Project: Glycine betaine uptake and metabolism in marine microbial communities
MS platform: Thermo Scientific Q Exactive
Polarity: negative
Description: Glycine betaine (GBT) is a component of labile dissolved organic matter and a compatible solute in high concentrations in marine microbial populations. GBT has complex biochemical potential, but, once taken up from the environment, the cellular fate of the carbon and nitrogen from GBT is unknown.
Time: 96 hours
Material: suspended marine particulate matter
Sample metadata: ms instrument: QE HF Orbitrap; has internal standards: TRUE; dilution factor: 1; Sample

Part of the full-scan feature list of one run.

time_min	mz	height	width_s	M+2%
7.02	87.008	1.3e5	36	-
7.02	137.940	1.2e5	21	-
7.02	180.989	7.7e4	4	-
7.03	134.894	1.4e5	22	-
7.05	61.002	6.5e5	6	-
7.05	125.990	2.2e5	29	-
7.05	80.011	2.0e5	49	-
7.08	224.917	2.8e5	15	-
7.10	252.938	1.6e5	42	-
7.11	60.967	5.7e5	8	-
7.11	61.017	3.5e5	10	-
7.14	146.972	3.2e5	36	-
7.14	61.005	2.9e5	18	-
7.14	250.990	1.4e5	15	-
7.14	493.096	1.1e5	7	-
7.14	161.045	8.9e4	12	-
7.16	122.975	1.3e5	39	-
7.16	103.998	1.1e5	25	-
7.18	60.870	6.7e5	18	-
7.18	194.905	1.3e5	19	-
7.18	88.003	1.2e5	38	-
7.18	95.979	9.1e4	10	-
7.19	272.972	7.2e5	31	-
7.19	126.997	5.7e5	32	-
7.19	61.037	1.3e5	7	-
7.19	72.992	1.1e5	12	-
7.21	331.000	9.5e4	10	-
7.22	114.935	5.3e5	11	-
7.22	165.019	3.6e5	93	-
7.22	79.956	3.3e5	32	-
7.24	106.980	3.6e5	26	-
7.24	101.023	1.4e5	18	-
7.24	102.055	8.2e4	8	-
7.25	126.995	2.7e5	29	-
7.25	185.083	7.7e4	10	-
7.27	114.935	4.1e5	4	-
7.27	63.999	1.6e5	9	-
7.27	96.008	1.3e5	15	-
7.29	227.964	2.2e5	33	-
7.29	129.091	1.3e5	20	-
7.29	92.049	1.2e5	11	-
7.30	163.062	4.0e5	8	-
7.30	175.062	2.2e5	13	-
7.30	225.089	1.3e5	10	-
7.32	138.019	2.1e5	65	-
7.33	227.202	1.1e5	11	-
7.35	72.008	1.4e5	9	-
7.35	111.019	1.2e5	25	-
7.35	137.940	1.1e5	13	-
7.36	89.023	9.0e4	9	-
7.38	145.051	7.9e5	6	-
7.38	92.024	5.3e5	6	-
7.38	134.035	4.4e5	4	-
7.38	163.062	4.0e5	5	-
7.38	131.035	3.9e5	13	-
7.38	159.067	3.6e5	5	-
7.38	157.051	3.6e5	13	-
7.38	171.067	3.5e5	5	-
7.38	138.066	3.3e5	5	-
7.38	122.035	3.1e5	6	-
7.38	147.067	2.5e5	12	-
7.38	198.078	2.3e5	12	-
7.38	124.051	2.2e5	12	-
7.38	189.077	1.8e5	10	-
7.38	74.023	1.7e5	9	-
7.38	146.071	1.6e5	15	-
7.38	161.045	1.2e5	9	-
7.38	311.169	1.1e5	10	-
7.39	120.056	5.1e5	5	-
7.39	130.040	4.7e5	5	-
7.39	118.040	4.3e5	7	-
7.39	121.051	3.6e5	9	-
7.39	186.078	2.9e5	8	-
7.39	162.066	2.2e5	6	-
7.39	144.056	1.9e5	13	-
7.39	173.083	1.7e5	5	-
7.41	164.035	2.1e5	41	-
7.41	101.023	9.1e4	7	-
7.44	61.036	3.6e5	20	-
7.45	60.870	7.6e5	19	-
7.45	61.017	4.2e5	7	-
7.45	228.897	2.3e5	21	-
7.47	226.899	2.0e5	17	-
7.49	72.992	1.5e5	11	-
7.50	298.686	1.6e5	19	-
7.52	61.001	7.0e5	7	-
7.52	114.935	4.8e5	32	-
7.52	121.051	3.2e5	5	-
7.52	134.071	1.2e5	8	-
7.53	362.651	2.4e5	21	-
7.53	237.920	2.3e5	17	-
7.58	61.004	4.2e5	17	-
7.58	181.842	3.7e5	28	-
7.58	78.912	2.6e5	5	-
7.58	61.037	1.5e5	16	-
7.59	82.040	7.7e5	4	-
7.59	145.051	7.6e5	6	-
7.59	68.013	6.7e5	4	-
7.59	82.029	6.3e5	8	-
7.59	99.019	4.8e5	5	-
7.59	235.911	4.6e5	16	-
7.59	86.024	4.4e5	50	-
7.59	150.066	4.4e5	16	-
7.59	122.035	3.6e5	5	-
7.59	111.055	3.4e5	6	-
7.59	107.024	3.3e5	25	-
7.59	110.035	3.2e5	12	-
7.59	114.019	3.2e5	4	-
7.59	95.024	3.2e5	9	-
7.59	94.913	3.0e5	17	-
7.59	147.067	3.0e5	10	-
7.59	65.997	2.9e5	9	-
7.59	124.051	2.9e5	8	-
7.59	392.820	2.3e5	26	-
7.59	93.008	2.0e5	8	-
7.59	241.916	1.7e5	18	-
7.59	171.847	1.5e5	49	-
7.59	60.974	1.4e5	11	-
7.59	100.039	1.4e5	21	-
7.61	364.649	4.0e5	18	-
7.61	148.051	3.8e5	5	-
7.61	233.913	2.8e5	11	-
7.61	262.739	2.3e5	16	-
7.61	390.822	2.2e5	25	-
7.61	237.909	2.0e5	21	-
7.61	210.059	1.9e5	37	-
7.61	266.734	1.2e5	10	-
7.61	96.969	9.3e4	5	-
7.62	171.067	4.9e5	12	-
7.62	186.078	4.6e5	7	-
7.62	131.035	4.4e5	10	-
7.62	133.051	4.1e5	6	-
7.62	159.067	2.7e5	10	-
7.62	189.077	2.3e5	10	-
7.62	227.958	2.3e5	59	-
7.64	296.689	1.3e5	11	-
7.65	60.869	7.0e5	6	-
7.65	366.648	4.0e5	19	-
7.65	367.648	3.5e5	15	-
7.65	222.765	3.4e5	51	-
7.65	221.895	2.8e5	14	-
7.65	158.844	2.6e5	19	-
7.65	264.737	2.5e5	11	-
7.65	178.848	1.7e5	12	-
7.67	61.002	5.1e5	4	-
7.67	169.849	4.5e5	60	-
7.67	372.648	2.0e5	13	-
7.68	368.648	4.9e5	21	-
7.68	370.647	3.8e5	19	-
7.68	369.647	2.4e5	17	-
7.68	365.650	2.4e5	20	-
7.70	179.844	3.7e5	26	-
7.70	239.918	2.7e5	16	-
7.70	76.969	1.8e5	43	-
7.70	219.898	1.3e5	15	-
7.70	304.680	1.2e5	12	-
7.71	160.842	4.9e5	18	-
7.71	157.051	4.3e5	5	-
7.71	162.840	2.4e5	15	-
7.71	223.893	1.6e5	21	-
7.73	60.870	5.8e5	11	-
7.73	284.134	3.9e5	21	-
7.73	80.909	2.6e5	6	-
7.74	130.086	3.1e5	12	-
7.74	363.057	1.7e5	11	-
7.74	265.120	1.4e5	4	-
7.76	141.000	9.7e4	8	-
7.77	224.763	2.9e5	43	-
7.77	205.159	2.4e5	48	-
7.77	307.677	1.9e5	39	-
7.77	227.962	1.9e5	10	-
7.77	218.896	1.7e5	10	-
7.77	239.140	1.5e5	16	-
7.77	189.103	1.3e5	10	-
7.77	286.731	1.3e5	9	-
7.77	88.003	1.2e5	9	-
7.79	109.005	1.9e5	18	-
7.79	285.934	1.2e5	10	-
7.79	146.024	9.8e4	11	-
7.80	60.967	5.0e5	12	-
7.80	61.017	3.5e5	14	-
7.80	129.091	1.9e5	13	-
7.80	96.008	1.1e5	4	-
7.82	167.851	3.3e5	59	-
7.82	365.054	1.8e5	13	-
7.82	87.008	1.4e5	10	-
7.82	92.049	1.4e5	21	-
7.83	299.685	4.1e5	41	-
7.83	338.850	2.6e5	11	-
7.83	214.081	2.3e5	33	-
7.83	342.846	1.5e5	12	-
7.83	281.938	1.4e5	12	-
7.85	139.016	6.4e5	15	-
7.85	137.940	1.0e5	13	-
7.86	61.017	3.7e5	7	-
7.86	340.847	2.9e5	12	-
7.86	204.009	2.6e5	20	-
7.86	74.024	1.8e5	12	-
7.86	260.921	1.5e5	13	-
7.86	193.050	1.3e5	11	-
7.88	202.011	3.1e5	12	-
7.89	61.114	7.7e5	37	-
7.89	60.870	7.2e5	22	-
7.89	82.040	6.5e5	5	-
7.89	145.051	6.2e5	5	-
7.89	92.024	5.5e5	7	-
7.89	65.013	5.3e5	6	-
7.89	111.055	4.1e5	4	-
7.89	123.055	4.0e5	5	-
7.89	136.051	3.9e5	4	-
7.89	105.045	3.9e5	8	-
7.89	110.035	3.6e5	4	-
7.89	81.045	3.5e5	7	-
7.89	134.035	3.5e5	8	-
7.89	120.056	3.1e5	8	-
7.89	130.040	2.9e5	5	-
7.89	147.067	2.9e5	13	-
7.89	133.051	2.6e5	8	-
7.89	61.998	2.6e5	11	-
7.89	138.066	1.8e5	12	-
7.89	196.976	1.6e5	12	-
7.89	173.082	1.4e5	7	-
7.89	175.062	1.2e5	22	-
7.91	159.067	2.9e5	7	-
7.91	198.078	1.5e5	11	-
7.91	173.046	1.2e5	7	-
7.94	61.036	3.3e5	38	-
7.94	61.027	3.3e5	32	-
7.94	88.987	1.8e5	62	-
7.95	220.767	1.8e5	48	-
8.00	178.071	2.4e5	12	-
8.01	118.040	4.5e5	4	-
8.01	120.056	4.4e5	4	-
8.01	121.051	3.8e5	8	-
8.01	186.078	2.9e5	11	-
8.01	116.071	2.0e5	16	-
8.01	114.019	1.5e5	16	-
8.01	193.050	1.2e5	5	-
8.03	138.066	1.4e5	9	-
8.04	117.018	1.5e5	13	-
8.05	61.017	1.8e5	6	-
8.05	96.969	1.1e5	10	-
8.07	154.086	9.4e4	5	-
8.08	114.935	4.2e5	21	-
8.08	267.074	1.9e5	17	-
8.08	61.007	1.7e5	13	-
8.08	76.969	1.7e5	51	-
8.10	337.906	6.5e5	38	-
8.13	102.055	1.5e5	13	-
8.13	266.090	1.2e5	8	-
8.14	63.999	1.7e5	16	-
8.16	115.039	1.4e5	17	-
8.17	131.083	1.9e5	17	-
8.21	60.967	5.8e5	7	-
8.21	61.017	4.9e5	6	-
8.21	103.998	1.4e5	54	-
8.22	74.993	2.9e5	51	-
8.22	129.055	9.3e4	8	-
8.24	60.957	3.1e5	24	-
8.24	151.062	1.7e5	28	-
8.24	61.037	1.3e5	8	-
8.25	60.979	4.7e5	7	-
8.27	61.998	2.3e5	34	-
8.28	89.023	1.2e5	9	-
8.31	120.056	5.6e5	5	-
8.31	145.051	5.3e5	8	-
8.31	105.045	4.8e5	7	-
8.31	171.067	4.5e5	6	-
8.31	130.040	4.3e5	5	-
8.31	148.051	3.9e5	9	-
8.31	184.822	3.4e5	18	-
8.31	159.067	3.0e5	8	-
8.31	122.035	2.2e5	6	-
8.31	85.028	2.0e5	9	-
8.31	165.894	1.6e5	15	-
8.31	301.673	1.1e5	7	-
8.33	177.077	1.6e5	12	-
8.33	138.066	1.3e5	10	-
8.33	156.997	1.3e5	10	-
8.36	114.935	3.8e5	9	-
8.36	129.091	1.3e5	23	-
8.37	180.957	1.4e5	11	-
8.41	163.896	1.4e5	18	-
8.41	125.035	8.8e4	9	-
8.42	166.054	7.7e5	17	-
8.42	109.005	1.8e5	14	-
8.42	88.003	1.3e5	30	-
8.44	114.019	1.7e5	44	-
8.44	162.959	1.7e5	11	-
8.44	110.035	1.5e5	9	-
8.44	227.953	1.4e5	10	-
8.45	145.051	4.9e5	10	-
8.45	118.040	3.6e5	8	-
8.45	90.970	2.8e5	26	-
8.45	95.024	2.3e5	13	-
8.45	173.082	2.0e5	11	-
8.45	107.024	1.7e5	26	-
8.45	240.871	1.5e5	23	-
8.45	97.040	1.4e5	9	-
8.47	136.039	1.6e5	8	-
8.47	162.067	1.5e5	14	-
8.47	101.023	1.2e5	13	-
8.49	213.784	1.9e5	11	-
8.49	215.781	1.5e5	8	-
8.52	123.901	4.0e5	16	-
8.52	346.872	1.2e5	26	-
8.53	138.874	1.2e5	11	-
8.53	136.877	1.2e5	13	-
8.53	89.023	1.1e5	12	-
8.55	132.867	5.0e5	7	-
8.55	114.935	2.6e5	24	-
8.56	92.927	7.0e5	7	-
8.56	60.870	6.4e5	7	-
8.56	171.831	6.3e5	17	-
8.56	173.828	1.4e5	19	-
8.58	227.958	2.0e5	33	-
8.58	187.062	1.5e5	9	-
8.58	162.066	1.2e5	8	-
8.58	96.008	1.2e5	21	-
8.60	167.836	8.0e5	18	-
8.60	74.023	1.2e5	10	-
8.60	157.012	8.8e4	6	-
8.61	65.013	3.2e5	12	-
8.61	61.027	2.8e5	26	-
8.61	137.891	2.2e5	8	-
8.61	122.035	1.8e5	8	-
8.61	111.055	1.8e5	10	-
8.61	138.066	1.3e5	16	-
8.63	61.002	6.6e5	8	-
8.63	145.051	5.4e5	6	-
8.63	163.062	3.4e5	8	-
8.63	132.899	2.5e5	25	-
8.63	258.056	1.7e5	17	-
8.64	256.060	4.2e5	18	-
8.64	164.035	2.2e5	55	-
8.64	194.905	1.3e5	21	-
8.64	236.799	1.2e5	8	-
8.66	182.929	1.5e5	14	-
8.66	116.933	1.4e5	41	-
8.66	119.946	9.1e4	14	-
8.66	256.836	8.8e4	8	-
8.68	258.837	1.1e5	16	-
8.68	92.049	1.1e5	13	-
8.68	72.992	1.1e5	29	-
8.69	244.985	1.2e5	19	-
8.71	164.839	2.4e5	10	-
8.71	129.091	1.1e5	7	-
8.71	168.835	8.7e4	10	-
8.72	60.979	1.7e5	13	-
8.74	60.870	5.6e5	17	-
8.74	150.886	1.8e5	27	-
8.74	156.911	7.3e4	9	-
8.75	208.934	3.2e5	14	-
8.75	136.012	1.7e5	13	-
8.75	188.092	1.5e5	28	-
8.75	208.061	1.4e5	15	-
8.75	151.025	1.3e5	14	-
8.77	135.894	5.3e5	30	-
8.77	304.934	3.2e5	9	-
8.77	74.961	1.4e5	33	-
8.77	210.059	1.2e5	17	-
8.79	171.067	7.9e5	6	-
8.79	157.051	7.9e5	5	-
8.79	121.051	7.7e5	5	-
8.79	105.045	7.3e5	5	-
8.79	118.040	7.2e5	5	-
8.79	148.051	6.8e5	6	-
8.79	133.051	6.6e5	6	-
8.79	159.067	6.0e5	7	-
8.79	134.035	5.4e5	5	-
8.79	163.062	5.2e5	5	-
8.79	147.067	5.0e5	7	-
8.79	186.078	5.0e5	6	-
8.79	136.051	4.6e5	7	-
8.79	175.062	4.1e5	6	-
8.79	189.016	3.7e5	16	-
8.79	124.051	2.9e5	3	-
8.79	150.041	2.9e5	13	-
8.79	196.976	1.9e5	11	-
8.79	110.035	1.9e5	7	-
8.79	210.931	1.3e5	11	-
8.79	340.898	7.3e4	7	-
8.80	155.910	5.7e5	23	-
8.80	157.907	5.7e5	20	-
8.80	152.883	2.2e5	28	-
8.80	212.960	1.8e5	31	-
8.80	146.045	1.8e5	14	-
8.82	306.931	2.9e5	14	-
8.82	210.842	1.6e5	15	-
8.82	159.905	1.5e5	26	-
8.83	227.953	1.4e5	15	-
8.85	191.013	1.4e5	13	-
8.85	154.880	7.8e4	13	-
8.86	268.801	2.1e5	23	-
8.86	156.042	1.6e5	9	-
8.86	325.184	7.8e4	11	-
8.89	266.804	1.7e5	14	-
8.89	270.798	1.5e5	21	-
8.91	60.967	5.1e5	6	-
8.92	61.017	4.7e5	7	-
